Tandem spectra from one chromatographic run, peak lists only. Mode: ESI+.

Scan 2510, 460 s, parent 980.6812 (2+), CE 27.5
mz: [309.280, 310.283, 177.112]
abundance: [100.0, 17.0, 3.6]

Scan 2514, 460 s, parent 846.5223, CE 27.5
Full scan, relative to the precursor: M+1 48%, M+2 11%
mz: [146.982, 595.472, 86.097, 719.465, 778.538, 573.490, 465.238, 89.060, 237.222, 81.070, 309.278, 91.949, 91.954, 95.086]
abundance: [100.0, 87.7, 40.5, 33.6, 24.3, 24.1, 3.6, 3.3, 3.1, 2.9, 2.7, 2.4, 2.4, 2.2]

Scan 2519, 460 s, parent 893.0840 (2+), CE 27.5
mz: [309.279, 133.086, 310.283, 177.112, 664.742, 513.504, 285.575, 131.070, 196.738, 155.069]
abundance: [100.0, 25.1, 19.4, 7.6, 4.4, 4.4, 3.1, 3.1, 2.7, 2.1]

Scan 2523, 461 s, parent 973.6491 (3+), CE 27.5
mz: [309.280, 310.283, 311.295, 570.729, 422.978, 234.616, 283.051]
abundance: [100.0, 52.7, 27.7, 12.4, 10.4, 10.0, 8.8]

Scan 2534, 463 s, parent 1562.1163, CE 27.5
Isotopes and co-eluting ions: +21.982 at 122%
mz: [184.074, 185.077, 125.000]
abundance: [100.0, 5.0, 2.3]

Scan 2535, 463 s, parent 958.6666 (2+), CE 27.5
mz: [309.280, 133.086, 310.282, 177.112]
abundance: [100.0, 11.0, 4.4, 2.9]

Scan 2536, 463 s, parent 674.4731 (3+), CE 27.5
mz: [309.280, 310.284, 177.112, 772.491, 839.028, 828.981, 745.148, 489.651, 501.740, 260.120, 172.739, 232.945, 181.038]
abundance: [100.0, 20.0, 5.7, 5.5, 5.4, 5.1, 4.9, 4.3, 4.2, 3.5, 3.5, 3.5, 3.0]

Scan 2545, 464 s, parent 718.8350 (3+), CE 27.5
mz: [309.279, 184.074, 310.284, 2150.894, 1271.702, 1535.635, 513.845, 177.112, 286.026, 269.182]
abundance: [100.0, 27.4, 17.9, 10.7, 10.4, 9.4, 9.0, 8.3, 7.7, 7.2]

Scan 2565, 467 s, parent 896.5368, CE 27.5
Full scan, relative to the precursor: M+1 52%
mz: [645.487, 146.982, 769.479, 86.097, 828.553, 91.952, 623.506, 337.276, 89.060, 309.281, 489.235]
abundance: [100.0, 43.9, 26.7, 26.6, 16.2, 10.0, 7.6, 5.7, 3.9, 3.1, 2.1]

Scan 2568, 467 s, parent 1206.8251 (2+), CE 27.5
mz: [645.488, 769.482, 828.558, 595.472, 646.490, 778.538, 719.468, 829.555, 770.486, 573.491, 596.476, 623.506, 619.473, 1402.483]
abundance: [100.0, 44.3, 40.6, 38.5, 32.6, 29.4, 18.9, 15.6, 11.4, 11.2, 7.4, 7.4, 6.5, 5.7]

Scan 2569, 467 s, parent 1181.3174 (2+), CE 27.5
mz: [595.471, 645.490, 778.533, 719.463, 769.474, 779.546, 720.466, 828.559, 646.494, 596.474, 573.491, 770.485, 829.554, 620.484]
abundance: [100.0, 59.1, 58.0, 50.0, 35.3, 25.4, 24.3, 22.2, 22.0, 21.8, 21.5, 12.7, 11.2, 10.6]

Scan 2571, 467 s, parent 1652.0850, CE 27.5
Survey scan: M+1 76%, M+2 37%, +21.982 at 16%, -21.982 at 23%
mz: [645.494, 595.474, 778.548, 146.982, 769.485, 719.469, 828.552, 802.544, 518.044, 456.803, 260.078, 487.612, 253.028, 374.932]
abundance: [100.0, 58.3, 53.8, 45.8, 39.0, 34.8, 30.5, 26.9, 22.9, 22.8, 21.1, 21.0, 21.0, 21.0]

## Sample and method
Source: Mus musculus
Instrument: Thermo Q Exactive Orbitrap
Sample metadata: material: blood plasma; medium: control diet; treatment: vehicle; chromatography: Reversed phase; Thermo Acclaim C30 (150 x 2.1mm,3um); diet: ctrl
Data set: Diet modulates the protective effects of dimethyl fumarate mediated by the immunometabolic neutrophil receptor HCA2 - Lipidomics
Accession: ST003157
